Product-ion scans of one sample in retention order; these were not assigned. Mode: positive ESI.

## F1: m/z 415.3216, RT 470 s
strong (>30%): 119.067 132.983 295.078 356.147 394.991 413.084
medium (5-30%): 116.889 119.966 128.117 133.109 144.932 191.928 199.084 252.741 258.931 297.022 396.428 396.929

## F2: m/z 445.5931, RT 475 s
strong (>30%): 279.997 291.880 308.085 309.899 310.942 320.772 425.999 426.997 427.907 428.907
medium (5-30%): 170.053 264.832 280.797 353.897 384.962 400.180 409.209 429.990

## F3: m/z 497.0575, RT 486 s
strong (>30%): 416.030
medium (5-30%): 220.897 335.959 396.115 397.026 414.510 414.946 415.252 415.477 416.729 416.991 477.050
weak (<5%): 280.281 296.865 344.897 397.991 436.022 437.991

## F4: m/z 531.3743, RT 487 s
strong (>30%): 220.061 234.987 242.964 306.926 396.988 410.996
medium (5-30%): 220.943 237.026 237.211 260.981 276.852 278.955 294.832 307.768 410.677 411.956 415.061 514.023

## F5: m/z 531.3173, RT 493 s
strong (>30%): 235.029 306.951 307.908 396.819 397.834 411.008 412.053 414.987 416.026 468.930 496.491 513.174 513.621
medium (5-30%): 242.893 278.900 346.963 511.334 511.878

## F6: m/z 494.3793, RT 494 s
strong (>30%): 414.988
medium (5-30%): 292.871 294.913 336.883 348.865 397.040 414.505 415.926 434.835 443.803 451.928
weak (<5%): 339.023 346.022 381.772 432.383 460.003 477.022 478.002

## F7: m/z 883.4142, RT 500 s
strong (>30%): 273.890 333.851 393.901 419.895 436.997 437.888 467.896 468.896 469.895 527.915 553.981 613.996 748.135 749.121
medium (5-30%): 438.945 485.792 586.015 603.969

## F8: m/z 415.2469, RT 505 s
strong (>30%): 119.034
medium (5-30%): 120.039 133.020 246.832 276.923 278.979 294.926 396.993
weak (<5%): 115.056 117.069 127.009 144.914 150.975 186.884 258.871 396.699 397.958 400.897

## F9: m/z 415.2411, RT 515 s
strong (>30%): 119.042
medium (5-30%): 122.022 126.938 132.992 247.012 258.981 278.903 294.906 396.986
weak (<5%): 134.047 145.023 245.898 260.710 267.960 276.756 277.005 340.992 397.978

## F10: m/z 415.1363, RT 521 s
strong (>30%): 119.039
medium (5-30%): 119.954 126.989 133.014 151.068 270.979 276.917 278.892 282.898 294.925 295.844 380.178 397.006 397.987
weak (<5%): 115.022 117.035 377.210 401.178

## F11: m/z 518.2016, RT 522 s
strong (>30%): 183.914 348.144 356.150 435.005 470.864 473.035 489.006 490.981 499.082 500.178
medium (5-30%): 361.101 418.945 433.972 452.834 458.928 473.834 498.118 499.903

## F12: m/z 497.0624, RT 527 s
strong (>30%): 415.967 437.020 478.156
medium (5-30%): 184.037 239.022 309.959 335.968 344.053 344.928 357.959 378.179 412.964 417.147 420.062 438.991 452.147 462.084 477.129

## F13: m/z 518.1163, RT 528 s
strong (>30%): 309.897 344.959 415.966 434.866 436.210 469.919 470.928 478.053 483.066 484.865 496.397 498.027 500.076
medium (5-30%): 338.990 390.929 433.930 436.976 501.038

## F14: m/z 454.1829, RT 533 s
strong (>30%): 203.085 271.022 298.803 318.073 368.991 425.198
medium (5-30%): 285.004 318.148 329.959 331.990 361.084 370.898 372.959 382.273 404.209 417.042 435.139 437.147

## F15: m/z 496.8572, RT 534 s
strong (>30%): 478.168
medium (5-30%): 236.020 479.196 480.115
weak (<5%): 224.959 237.026 256.210 334.039 372.953 390.872 397.272 415.435 452.109 452.878 477.193 479.738

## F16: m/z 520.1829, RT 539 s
strong (>30%): 183.986 502.192
medium (5-30%): 503.176
weak (<5%): 184.980 415.233 500.193

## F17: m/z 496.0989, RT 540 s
strong (>30%): 478.153 479.196
medium (5-30%): 189.834 230.022 323.962 351.022 380.959 414.780 421.022 426.092 432.699 434.022 434.959 436.986 450.978 470.241 476.995 478.488

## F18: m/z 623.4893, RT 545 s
strong (>30%): 368.988 422.992 477.080 495.116 551.096 569.118
medium (5-30%): 440.944 455.054 457.092 551.261 552.094 570.088 577.304 579.035 603.129 604.168 605.229 621.386

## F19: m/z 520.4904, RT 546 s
strong (>30%): 183.948 502.155
medium (5-30%): 397.946 416.035 430.984 435.911 436.694 437.066 502.902 503.104
weak (<5%): 432.040 449.918 459.188 498.854 499.954 500.866 502.473 517.927

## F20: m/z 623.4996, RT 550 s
strong (>30%): 237.053 287.057 368.943 393.835 470.834 477.020 483.046 495.071 539.115 551.063 556.959 561.090 562.076 565.196 569.051 594.742 605.158 621.252

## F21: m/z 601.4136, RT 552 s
strong (>30%): 310.981 581.232 583.106
medium (5-30%): 333.997 342.834 407.988 516.921 542.084 554.159 555.959 557.338 557.958 582.001 582.709 583.291 583.620 584.153 585.487

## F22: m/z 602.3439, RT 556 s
strong (>30%): 528.195 584.209 585.204
medium (5-30%): 253.947 337.870 348.742 370.929 383.066 383.892 401.866 415.980 529.207 554.156 556.954 582.064 583.083 583.299 584.855

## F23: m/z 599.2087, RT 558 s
strong (>30%): 311.011 321.150 331.933 384.178 422.897 438.991 477.835 561.103 565.139 579.157 581.097 582.108
medium (5-30%): 244.959 345.223 479.334 526.233 578.178 582.369

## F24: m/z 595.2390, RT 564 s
strong (>30%): 214.975 298.241 317.867 413.866 422.991 455.085 468.948 509.193 511.032 512.929 528.084 531.991 549.060 559.261 576.208 576.471 577.023 577.224

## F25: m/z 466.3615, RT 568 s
strong (>30%): 330.104 448.945
medium (5-30%): 294.865 310.930 320.050 330.245 331.142 331.928 387.890 404.990 409.013 418.991 424.961 429.006 437.084 447.303 448.195 449.160

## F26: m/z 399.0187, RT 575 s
strong (>30%): 198.935 299.042
medium (5-30%): 144.036 171.022 188.959 199.991 204.991 246.803 296.334 300.009 350.959 363.209 368.990 380.098 380.954 381.337 381.867
weak (<5%): 307.084

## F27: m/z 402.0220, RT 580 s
strong (>30%): 283.096
medium (5-30%): 265.803 268.053 282.334 284.150 300.022 328.334 336.212 340.936 358.803 364.053 381.959 383.136 384.118
weak (<5%): 198.927 199.821 266.183 341.086

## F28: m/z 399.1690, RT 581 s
strong (>30%): 212.959 262.897 271.084 283.076 299.011 309.954 323.912 358.854 363.084 380.084
medium (5-30%): 143.959 198.959 204.147 282.272 296.053 307.053 308.053 371.867

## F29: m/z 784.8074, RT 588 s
strong (>30%): 765.215 782.542
medium (5-30%): 348.866 350.929 395.115 460.991 483.022 504.209 513.127 612.648 620.429 633.615 707.522 747.059 749.241 753.147 764.179 767.281

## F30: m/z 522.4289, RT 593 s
strong (>30%): 504.237
medium (5-30%): 183.971 505.222
weak (<5%): 217.990 342.276 499.023 502.181 503.140

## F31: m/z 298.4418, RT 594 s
strong (>30%): 165.053 176.209 282.084
medium (5-30%): 187.864

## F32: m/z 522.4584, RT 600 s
strong (>30%): 184.011 212.772 230.897 283.022 295.988 431.866 437.921 462.834 466.053 475.928 478.928 485.092 487.085 495.022 503.141 504.092 504.311 505.172

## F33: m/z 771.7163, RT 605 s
strong (>30%): 685.342 686.322
medium (5-30%): 287.048 331.029 419.050 435.016 463.101 479.102 507.133 508.133 523.163 551.162 645.291 687.292 699.360 750.393 751.423
weak (<5%): 700.342

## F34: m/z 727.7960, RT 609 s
strong (>30%): 641.284 642.277
medium (5-30%): 271.065 286.983 375.041 391.038 463.088 479.054 507.142 601.229 602.187 643.294
weak (<5%): 243.060 314.982 331.016 435.017 464.081 655.349

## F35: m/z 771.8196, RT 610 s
strong (>30%): 507.161 685.339 686.338
medium (5-30%): 270.980 287.049 315.099 331.026 375.045 419.027 435.041 478.994 508.173 523.197 551.193 645.263 646.299 687.352 699.291

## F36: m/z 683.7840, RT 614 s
strong (>30%): 419.036 557.172 597.253
medium (5-30%): 243.007 270.990 287.030 302.919 315.043 330.998 331.967 375.060 419.965 435.016 463.022 558.131 598.168 599.221 611.298

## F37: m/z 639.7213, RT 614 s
strong (>30%): 375.012 513.092 553.196
medium (5-30%): 242.992 271.001 286.994 315.033 331.100 391.054 419.080 514.009 554.218 555.161 567.263
weak (<5%): 215.008 376.036 568.273 620.361

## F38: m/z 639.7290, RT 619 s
strong (>30%): 287.020 375.015 513.080 553.170
medium (5-30%): 198.990 214.975 242.990 258.991 271.036 302.976 330.991 347.044 375.946 391.010 419.047 514.090 554.159 567.240

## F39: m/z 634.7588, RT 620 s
strong (>30%): 617.298
medium (5-30%): 291.086 335.106 491.096 618.282
weak (<5%): 176.972 254.896 264.964 292.116 299.063 323.008 343.014 366.944 529.211 574.256 615.820 616.286 616.554

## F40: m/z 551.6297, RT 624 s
strong (>30%): 425.001 465.067
medium (5-30%): 198.965 215.033 242.990 270.979 287.010 288.048 302.958 331.030 426.094 466.112 533.054
weak (<5%): 212.951 363.013 493.069 532.197 535.049

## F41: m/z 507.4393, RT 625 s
strong (>30%): 268.160 381.015 421.001
medium (5-30%): 154.967 170.970 214.927 242.964 286.983 381.966 422.083 424.010
weak (<5%): 226.956 259.031 269.187 341.019 396.817 422.897 488.145

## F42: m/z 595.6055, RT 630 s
strong (>30%): 469.044 509.184
medium (5-30%): 170.976 198.970 243.904 302.978 310.179 314.980 330.981 331.883 347.009 348.977 374.978 469.994 510.129 512.880 530.834 577.343

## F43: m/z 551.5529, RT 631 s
strong (>30%): 286.983 425.041 465.031 466.078
medium (5-30%): 199.027 214.947 242.883 270.990 303.887 330.950 331.117 347.959 348.908 370.116 409.206 426.087 468.959 504.585

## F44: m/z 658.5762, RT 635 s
strong (>30%): 584.273 640.323 641.281
medium (5-30%): 585.286 610.305 638.427 639.373
weak (<5%): 282.028 285.090 337.983 407.117 411.891 566.334 567.303 582.314 639.560 640.742 653.434

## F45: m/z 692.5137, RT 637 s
strong (>30%): 482.024 616.343 617.316 618.345 675.327
medium (5-30%): 305.122 348.965 433.972 480.035 482.992 535.351 540.158 599.310 615.291 619.279 619.600 644.362 676.356

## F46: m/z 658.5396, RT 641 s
strong (>30%): 584.291 640.329 641.306
medium (5-30%): 355.001 374.336 567.228 585.316 638.375 639.246 639.657
weak (<5%): 282.065 341.036 573.917 575.051 592.015 610.288 611.393 640.746

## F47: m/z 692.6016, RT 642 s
strong (>30%): 675.355
medium (5-30%): 305.104 348.792 549.462 617.373 623.147 631.176 644.342 672.255 673.260 674.958 676.335
weak (<5%): 331.127 340.842 364.928 483.149 535.013 649.293

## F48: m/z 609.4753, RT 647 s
strong (>30%): 469.037 509.100
medium (5-30%): 242.889 284.204 302.928 305.959 306.912 329.902 331.058 332.085 458.928 470.073 480.209 510.169 511.101 524.103 525.077 592.273

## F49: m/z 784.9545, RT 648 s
strong (>30%): 455.852 467.194 488.987 502.126 507.158 613.368 629.261 685.306 693.323 699.363 699.945 736.358 741.011 762.223 764.489 765.323 767.391 767.898

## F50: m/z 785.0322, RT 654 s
strong (>30%): 271.073 502.075 507.108 520.147 555.059 643.518 672.116 699.715 702.326 716.241 723.345 724.053 725.528 747.202 764.304 765.165 767.279 773.280

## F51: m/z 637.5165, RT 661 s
strong (>30%): 259.017
medium (5-30%): 187.988 202.988 260.051 581.253
weak (<5%): 188.988 194.022 199.040 203.986 552.992 553.214 554.028 555.154 582.202 582.396 617.199 618.273 619.171

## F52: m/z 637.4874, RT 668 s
strong (>30%): 259.031 473.106 554.114 555.133
medium (5-30%): 203.007 318.780 337.117 514.147 552.833 553.057 553.235 555.900 556.122 581.272 617.111 618.350 626.461 635.449

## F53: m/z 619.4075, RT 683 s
strong (>30%): 499.184 599.237 600.214
medium (5-30%): 314.942 404.806 453.929 494.057 500.239 501.183 529.053 534.555 535.114 538.990 539.280 543.157 585.323 601.138 603.273

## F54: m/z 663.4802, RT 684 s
strong (>30%): 543.261
medium (5-30%): 544.216 544.394 549.148 551.065 551.295 552.152 583.233 603.303 607.325 644.258 661.542
weak (<5%): 376.954 579.945 595.459 616.273 643.202 645.356

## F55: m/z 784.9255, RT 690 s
strong (>30%): 214.866 441.131 451.929 485.990 501.991 510.314 599.373 643.490 700.398 702.931 724.522 736.210 738.480 741.547 764.402 765.154 765.959 766.193

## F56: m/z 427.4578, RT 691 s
strong (>30%): 181.960 230.084 244.023 257.147 258.147 283.036 309.271 310.334 312.090 317.075 354.209 367.243 379.179 380.332 409.130 410.120 410.266 411.959

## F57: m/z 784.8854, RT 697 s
strong (>30%): 453.275 504.161 521.272 578.522 579.247 585.334 594.437 613.488 701.039 701.741 702.093 703.491 739.190 747.830 764.425 764.869 765.506 782.446

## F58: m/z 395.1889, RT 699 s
strong (>30%): 251.051 279.037 293.042 311.033 377.043 378.093
medium (5-30%): 122.146 201.084 211.005 213.147 237.145 253.064 268.958 271.032 283.168 294.031 296.997 348.998

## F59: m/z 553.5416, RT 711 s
strong (>30%): 418.976
medium (5-30%): 234.116 313.109 420.067 439.051 479.834 517.220 537.303
weak (<5%): 199.928 220.866 243.146 308.740 390.866 420.913 514.990 518.209 533.006 546.711

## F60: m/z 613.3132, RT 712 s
strong (>30%): 313.117 339.110 531.107 532.149 577.425
medium (5-30%): 314.114 411.005 412.047 447.039 533.153 578.474 593.200 594.255 595.198 595.424 596.445 597.031 597.339

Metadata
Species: Fungi
Instrument: amaZon X
Preparation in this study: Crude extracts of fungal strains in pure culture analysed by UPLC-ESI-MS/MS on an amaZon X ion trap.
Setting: root endosphere isolate
Material: crude extract of pure fungal culture
Method: UPLC-ESI-MS/MS, amaZon X
Title: Metabolomics-based chemotaxonomy of root endophytic fungi - UPLC-ESI-MS/MS dataset
